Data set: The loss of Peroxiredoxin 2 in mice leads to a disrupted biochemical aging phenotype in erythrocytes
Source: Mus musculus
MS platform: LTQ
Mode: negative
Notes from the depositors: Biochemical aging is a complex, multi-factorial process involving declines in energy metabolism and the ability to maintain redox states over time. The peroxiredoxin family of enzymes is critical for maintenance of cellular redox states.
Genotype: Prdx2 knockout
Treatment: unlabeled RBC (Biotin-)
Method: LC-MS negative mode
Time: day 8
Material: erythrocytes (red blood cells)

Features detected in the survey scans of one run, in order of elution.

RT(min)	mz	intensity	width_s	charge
5.56	424.3	4.7e3	4	-
5.56	192.1	3.6e3	5	-
5.56	619.6	3.3e3	2	-
5.56	740.5	3.2e3	4	-
5.56	452.6	2.4e3	3	-
5.57	862.1	1.5e4	11	-
5.57	109.1	9.4e3	6	-
5.57	679.9	8.2e3	5	-
5.57	555.5	7.6e3	8	-
5.57	373.4	7.3e3	5	-
5.57	458.5	7.0e3	2	-
5.57	828.5	6.3e3	4	-
5.57	774.6	6.2e3	4	-
5.57	261.2	6.1e3	7	-
5.57	773.2	5.8e3	6	-
5.57	410.5	5.3e3	11	-
5.57	905.1	5.3e3	4	-
5.57	816.3	5.2e3	4	-
5.57	511.4	4.3e3	5	-
5.57	170.2	3.9e3	5	-
5.57	387.3	3.8e3	3	-
5.57	615.3	3.1e3	2	-
5.58	857.4	1.3e4	4	-
5.58	884.0	1.2e4	6	1
5.58	561.5	1.1e4	3	-
5.58	198.2	9.5e3	7	-
5.58	208.3	8.8e3	4	-
5.58	556.5	8.1e3	3	-
5.58	111.2	7.7e3	2	-
5.58	662.1	7.6e3	2	-
5.58	144.3	5.3e3	3	-
5.58	125.1	5.1e3	6	-
5.58	374.4	5.0e3	3	-
5.58	427.3	4.6e3	3	-
5.58	901.3	3.8e3	3	-
5.58	487.5	2.5e3	3	-
5.58	611.8	1.9e3	3	-
5.58	678.3	1.3e4	4	-
5.58	690.4	1.1e4	9	-
5.58	664.6	9.2e3	5	-
5.58	723.2	8.0e3	3	-
5.58	773.7	7.6e3	5	-
5.58	653.8	7.1e3	4	-
5.58	695.7	7.0e3	4	-
5.58	312.4	6.9e3	5	-
5.58	377.5	6.6e3	4	-
5.58	680.5	6.5e3	5	-
5.58	584.3	6.0e3	4	-
5.58	450.4	4.8e3	4	-
5.58	909.1	4.5e3	5	-
5.58	368.4	3.8e3	5	-
5.58	825.6	3.6e3	7	-
5.58	349.3	3.3e3	4	-
5.59	295.4	1.2e4	6	-
5.59	654.2	8.2e3	2	-
5.59	771.6	7.1e3	3	-
5.59	408.4	6.1e3	4	-
5.59	583.5	6.0e3	3	-
5.59	777.8	5.7e3	4	-
5.59	479.6	5.4e3	5	-
5.59	708.7	5.3e3	5	-
5.59	495.5	5.1e3	4	-
5.59	310.5	4.1e3	2	-
5.60	860.1	1.4e4	13	-
5.60	407.5	1.1e4	5	-
5.60	396.7	1.1e4	4	-
5.60	441.5	1.1e4	2	-
5.60	592.5	6.4e3	2	-
5.60	181.1	6.1e3	2	-
5.60	682.6	5.9e3	2	-
5.60	428.8	5.6e3	3	-
5.60	195.2	4.9e3	20	-
5.60	217.2	3.8e3	7	-
5.60	202.2	3.0e3	2	-
5.60	588.4	2.7e3	4	-
5.60	586.2	2.5e3	3	-
5.60	794.3	8.6e3	3	-
5.60	275.3	2.7e3	5	-
5.61	325.3	1.4e4	3	-
5.61	382.1	1.2e4	4	-
5.61	881.9	1.2e4	4	-
5.61	394.4	1.1e4	4	-
5.61	526.5	1.1e4	4	-
5.61	644.7	8.2e3	3	-
5.61	146.1	8.1e3	3	-
5.61	575.5	6.5e3	3	-
5.61	610.4	5.9e3	7	-
5.62	615.4	1.4e4	2	-
5.62	242.2	1.3e4	2	-
5.62	687.6	1.2e4	3	-
5.62	471.5	1.2e4	2	-
5.62	765.6	1.0e4	3	-
5.62	544.3	9.3e3	2	-
5.62	147.2	9.2e3	3	-
5.62	700.5	8.4e3	5	-
5.62	356.5	8.1e3	3	-
5.62	182.2	6.4e3	11	-
5.62	220.3	6.4e3	3	-
5.63	520.2	1.3e4	2	-
5.63	881.1	1.3e4	6	1
5.63	296.4	1.2e4	3	-
5.63	442.4	1.2e4	3	-
5.63	334.3	1.1e4	3	-
5.63	137.1	1.1e4	51	-
5.63	485.4	9.3e3	3	-
5.63	736.2	9.1e3	4	-
5.63	139.1	9.1e3	3	-
5.63	965.6	9.1e3	3	-
5.63	439.4	7.7e3	3	-
5.63	453.6	6.9e3	4	-
5.63	432.5	6.8e3	2	-
5.63	484.4	6.5e3	2	-
5.63	210.2	6.4e3	4	-
5.63	385.2	6.1e3	8	-
5.63	358.8	5.1e3	3	-
5.63	456.3	4.6e3	8	-
5.63	801.6	3.9e3	2	-
5.63	728.3	3.6e3	4	-
5.63	527.5	1.4e4	4	-
5.63	651.1	1.4e4	2	-
5.63	243.2	1.3e4	2	-
5.63	463.2	1.1e4	3	-
5.63	430.0	1.1e4	3	-
5.63	530.4	1.1e4	2	-
5.63	418.4	9.2e3	3	-
5.63	169.2	8.8e3	10	-
5.63	908.2	8.3e3	4	-
5.63	141.2	8.3e3	2	-
5.63	562.6	8.3e3	5	-
5.63	188.2	8.1e3	4	-
5.63	879.4	7.4e3	5	-
5.63	576.3	6.7e3	4	-
5.63	162.2	6.7e3	12	-
5.63	411.5	5.4e3	11	-
5.63	674.5	5.3e3	3	-
5.63	780.2	4.9e3	5	-
5.64	794.0	1.4e4	3	-
5.64	871.3	1.4e4	4	-
5.64	768.4	1.1e4	4	-
5.64	803.4	8.6e3	3	-
5.64	148.1	8.4e3	4	-
5.64	246.2	7.1e3	3	-
5.64	702.5	7.1e3	4	-
5.64	696.4	7.0e3	2	-
5.64	865.6	6.8e3	4	-
5.64	245.2	6.6e3	4	-
5.64	178.2	4.0e3	3	-
5.64	376.3	3.9e3	12	-
5.64	869.2	1.2e4	5	-
5.64	836.3	1.1e4	3	-
5.64	212.0	9.1e3	4	-
5.64	767.5	8.0e3	4	-
5.64	670.3	7.4e3	3	-
5.64	100.3	7.2e3	3	-
5.64	878.0	6.9e3	5	-
5.64	775.5	6.1e3	8	-
5.64	742.8	5.7e3	3	-
5.64	623.5	4.9e3	4	-
5.65	158.3	1.3e4	13	-
5.65	128.2	7.8e3	5	-
5.65	892.2	7.5e3	2	-
5.65	504.7	7.2e3	5	-
5.65	495.3	7.2e3	3	-
5.65	866.3	6.8e3	8	-
5.65	264.4	5.6e3	5	-
5.65	565.5	5.3e3	4	-
5.65	490.1	4.5e3	2	-
5.65	443.5	4.4e3	4	-
5.65	904.3	4.4e3	3	-
5.66	629.1	1.4e4	2	-
5.66	615.3	1.2e4	2	-
5.66	342.3	8.1e3	3	-
5.66	395.7	8.1e3	3	-
5.66	114.2	8.0e3	4	-
5.66	689.2	7.9e3	4	-
5.66	918.7	4.7e3	3	-
5.66	705.9	4.0e3	3	-
5.66	654.7	3.1e3	7	-
5.66	306.3	3.0e3	6	-
5.66	343.2	1.4e4	2	-
5.66	731.5	1.1e4	2	-
5.66	666.8	1.1e4	8	-
5.66	505.4	1.0e4	4	-
5.66	828.3	9.8e3	6	-
5.66	867.6	9.7e3	8	-
5.66	222.2	9.1e3	5	-
5.66	372.2	7.6e3	4	-
5.66	687.1	7.5e3	2	-
5.66	136.2	6.9e3	2	-
5.66	907.8	6.7e3	2	-
5.66	424.4	6.2e3	11	-
5.66	497.3	5.8e3	7	-
5.66	534.8	5.8e3	4	-
5.66	598.6	5.8e3	2	-
5.66	488.2	4.8e3	4	-
5.66	895.9	4.2e3	2	-
5.67	506.6	1.3e4	2	-
5.67	887.7	9.9e3	4	-
5.67	690.3	8.5e3	3	-
5.67	223.2	8.0e3	4	-
